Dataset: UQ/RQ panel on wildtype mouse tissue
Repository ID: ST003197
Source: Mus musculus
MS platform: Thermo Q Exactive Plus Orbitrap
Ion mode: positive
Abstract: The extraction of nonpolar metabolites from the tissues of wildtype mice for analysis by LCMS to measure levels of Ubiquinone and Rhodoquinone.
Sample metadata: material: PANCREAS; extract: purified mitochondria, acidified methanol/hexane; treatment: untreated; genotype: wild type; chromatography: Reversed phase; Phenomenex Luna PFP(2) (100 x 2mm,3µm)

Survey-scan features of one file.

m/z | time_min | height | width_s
781.090 | 4.06 | 7.0e4 | 16
798.627 | 4.06 | 2.7e4 | 4
617.470 | 4.06 | 2.5e4 | 4
739.511 | 4.06 | 2.4e4 | 9
664.998 | 4.07 | 3.9e4 | 4
690.520 | 4.07 | 2.7e4 | 3
636.483 | 4.07 | 2.7e4 | 4
607.458 | 4.07 | 2.6e4 | 4
952.581 | 4.07 | 2.5e4 | 4
705.546 | 4.07 | 2.4e4 | 4
667.480 | 4.07 | 2.3e4 | 5
854.586 | 4.08 | 4.3e4 | 12
938.451 | 4.08 | 3.5e4 | 10
730.431 | 4.08 | 3.0e4 | 5
602.443 | 4.08 | 2.6e4 | 5
607.470 | 4.09 | 3.1e4 | 12
892.676 | 4.09 | 3.0e4 | 6
804.608 | 4.10 | 4.5e4 | 5
666.460 | 4.10 | 2.8e4 | 6
772.618 | 4.12 | 7.5e4 | 3
645.490 | 4.12 | 5.2e4 | 14
740.553 | 4.12 | 4.2e4 | 7
864.667 | 4.12 | 3.6e4 | 6
623.456 | 4.12 | 3.5e4 | 9
778.214 | 4.12 | 3.2e4 | 2
686.209 | 4.12 | 3.1e4 | 6
675.503 | 4.12 | 2.4e4 | 6
612.506 | 4.13 | 7.7e4 | 18
665.467 | 4.13 | 6.6e4 | 11
714.539 | 4.13 | 5.4e4 | 10
601.454 | 4.13 | 5.2e4 | 6
846.624 | 4.13 | 3.9e4 | 6
608.478 | 4.13 | 3.4e4 | 12
630.462 | 4.13 | 3.4e4 | 6
650.490 | 4.13 | 3.2e4 | 6
601.942 | 4.13 | 3.2e4 | 7
755.553 | 4.13 | 3.0e4 | 3
637.470 | 4.13 | 2.8e4 | 11
839.132 | 4.14 | 6.6e4 | 9
878.498 | 4.14 | 6.4e4 | 10
616.466 | 4.14 | 6.3e4 | 25
723.525 | 4.14 | 5.5e4 | 9
606.972 | 4.14 | 5.1e4 | 12
660.490 | 4.14 | 4.9e4 | 13
684.572 | 4.14 | 4.9e4 | 9
698.530 | 4.14 | 4.6e4 | 6
798.551 | 4.14 | 4.0e4 | 5
824.611 | 4.14 | 3.2e4 | 6
622.438 | 4.14 | 2.6e4 | 7
905.676 | 4.14 | 2.5e4 | 12
876.663 | 4.15 | 6.0e4 | 11
920.697 | 4.15 | 5.8e4 | 13
659.500 | 4.15 | 4.4e4 | 9
640.537 | 4.15 | 4.3e4 | 5
694.530 | 4.15 | 4.1e4 | 6
964.724 | 4.15 | 4.1e4 | 12
726.544 | 4.15 | 3.8e4 | 4
819.615 | 4.15 | 3.5e4 | 11
638.657 | 4.15 | 2.8e4 | 9
696.529 | 4.15 | 2.7e4 | 8
710.588 | 4.15 | 2.5e4 | 7
619.458 | 4.16 | 8.1e4 | 14
832.635 | 4.16 | 7.4e4 | 9
857.516 | 4.16 | 6.8e4 | 8
629.511 | 4.16 | 6.5e4 | 10
746.582 | 4.16 | 6.1e4 | 4
687.548 | 4.16 | 5.8e4 | 11
701.552 | 4.16 | 4.9e4 | 15
750.547 | 4.16 | 4.2e4 | 4
674.502 | 4.16 | 4.2e4 | 5
904.710 | 4.16 | 4.1e4 | 6
698.542 | 4.16 | 3.9e4 | 15
602.462 | 4.16 | 3.7e4 | 6
636.487 | 4.16 | 3.5e4 | 2
627.470 | 4.16 | 3.5e4 | 3
656.534 | 4.17 | 7.8e4 | 9
794.583 | 4.17 | 7.6e4 | 10
606.471 | 4.17 | 7.1e4 | 8
867.653 | 4.17 | 6.3e4 | 9
723.048 | 4.17 | 6.0e4 | 14
665.009 | 4.17 | 5.8e4 | 9
868.669 | 4.17 | 4.9e4 | 10
649.499 | 4.17 | 3.8e4 | 7
956.722 | 4.17 | 3.1e4 | 7
632.636 | 4.17 | 3.1e4 | 10
828.606 | 4.17 | 2.8e4 | 5
890.656 | 4.17 | 2.8e4 | 8
687.389 | 4.17 | 2.7e4 | 4
646.466 | 4.17 | 2.6e4 | 8
738.601 | 4.17 | 2.4e4 | 4
914.646 | 4.17 | 2.4e4 | 4
751.567 | 4.18 | 7.8e4 | 20
693.544 | 4.18 | 6.3e4 | 8
817.452 | 4.18 | 5.7e4 | 15
765.568 | 4.18 | 5.3e4 | 10
670.517 | 4.18 | 5.1e4 | 18
715.540 | 4.18 | 4.0e4 | 12
954.690 | 4.18 | 3.6e4 | 4
955.683 | 4.18 | 3.0e4 | 4
638.546 | 4.18 | 2.9e4 | 7
932.663 | 4.18 | 2.8e4 | 8
774.449 | 4.18 | 2.5e4 | 7
611.503 | 4.18 | 2.5e4 | 7
605.399 | 4.18 | 2.4e4 | 14
694.028 | 4.19 | 6.6e4 | 12
635.989 | 4.19 | 5.2e4 | 10
615.471 | 4.19 | 5.1e4 | 7
800.584 | 4.19 | 3.9e4 | 4
817.617 | 4.19 | 3.7e4 | 19
897.173 | 4.19 | 3.5e4 | 6
696.517 | 4.19 | 3.4e4 | 8
924.642 | 4.19 | 3.3e4 | 7
992.751 | 4.19 | 3.1e4 | 11
608.471 | 4.19 | 3.1e4 | 4
829.599 | 4.19 | 2.7e4 | 2
909.697 | 4.19 | 2.4e4 | 4
601.474 | 4.20 | 5.4e4 | 10
860.663 | 4.20 | 5.0e4 | 15
880.655 | 4.20 | 4.9e4 | 7
925.676 | 4.20 | 4.5e4 | 10
699.525 | 4.20 | 3.2e4 | 3
968.677 | 4.20 | 3.0e4 | 6
889.646 | 4.20 | 2.7e4 | 6
939.514 | 4.20 | 2.5e4 | 4
795.594 | 4.20 | 2.5e4 | 6
737.049 | 4.20 | 2.4e4 | 12
967.657 | 4.20 | 2.3e4 | 10
817.468 | 4.21 | 6.9e4 | 4
643.523 | 4.21 | 5.9e4 | 10
742.564 | 4.21 | 5.0e4 | 11
839.646 | 4.21 | 4.4e4 | 10
774.432 | 4.21 | 3.6e4 | 9
671.499 | 4.21 | 3.5e4 | 5
907.562 | 4.21 | 3.5e4 | 2
901.736 | 4.21 | 3.3e4 | 4
818.448 | 4.21 | 3.2e4 | 6
697.519 | 4.21 | 3.2e4 | 9
613.509 | 4.21 | 3.1e4 | 13
713.442 | 4.21 | 2.4e4 | 9
872.629 | 4.21 | 2.4e4 | 9
899.620 | 4.21 | 2.4e4 | 4
687.380 | 4.21 | 2.3e4 | 6
653.328 | 4.23 | 4.0e4 | 2
956.735 | 4.23 | 3.4e4 | 12
692.534 | 4.23 | 3.4e4 | 10
797.545 | 4.23 | 2.6e4 | 10
713.545 | 4.23 | 2.4e4 | 6
640.549 | 4.24 | 5.3e4 | 9
866.645 | 4.24 | 4.4e4 | 7
830.618 | 4.24 | 4.4e4 | 9
755.562 | 4.24 | 3.7e4 | 10
699.539 | 4.24 | 3.3e4 | 4
879.285 | 4.24 | 3.1e4 | 12
929.679 | 4.24 | 3.0e4 | 6
863.630 | 4.24 | 2.9e4 | 9
845.106 | 4.24 | 2.9e4 | 4
926.178 | 4.24 | 2.7e4 | 4
681.485 | 4.25 | 7.3e4 | 15
765.065 | 4.25 | 7.1e4 | 12
674.518 | 4.25 | 6.9e4 | 6
838.647 | 4.25 | 6.4e4 | 6
790.615 | 4.25 | 6.4e4 | 9
851.624 | 4.25 | 6.1e4 | 15
772.619 | 4.25 | 5.2e4 | 4
845.620 | 4.25 | 3.8e4 | 12
884.688 | 4.25 | 3.8e4 | 9
846.632 | 4.25 | 3.4e4 | 10
724.616 | 4.25 | 2.9e4 | 6
946.707 | 4.25 | 2.5e4 | 4
631.467 | 4.25 | 2.4e4 | 10
794.086 | 4.27 | 7.1e4 | 12
623.384 | 4.27 | 6.4e4 | 2
800.571 | 4.27 | 5.3e4 | 4
684.553 | 4.27 | 5.3e4 | 12
868.683 | 4.27 | 4.8e4 | 10
909.680 | 4.27 | 4.1e4 | 9
858.677 | 4.27 | 3.0e4 | 4
683.524 | 4.27 | 2.9e4 | 6
798.634 | 4.27 | 2.5e4 | 5
952.715 | 4.27 | 2.5e4 | 9
688.526 | 4.28 | 7.4e4 | 17
824.644 | 4.28 | 4.6e4 | 4
680.580 | 4.28 | 3.2e4 | 6
633.991 | 4.28 | 3.2e4 | 9
715.552 | 4.28 | 3.2e4 | 4
710.603 | 4.28 | 2.9e4 | 4
660.516 | 4.28 | 2.8e4 | 5
696.614 | 4.28 | 2.7e4 | 4
890.642 | 4.28 | 2.5e4 | 6
809.618 | 4.29 | 6.3e4 | 4
925.665 | 4.29 | 3.8e4 | 8
908.682 | 4.29 | 2.9e4 | 9
635.460 | 4.30 | 3.9e4 | 2
738.621 | 4.30 | 3.8e4 | 6
721.558 | 4.30 | 2.8e4 | 5
668.527 | 4.30 | 2.4e4 | 4
923.607 | 4.30 | 2.3e4 | 7
689.515 | 4.31 | 5.6e4 | 7
652.554 | 4.31 | 5.0e4 | 7
622.548 | 4.31 | 4.0e4 | 12
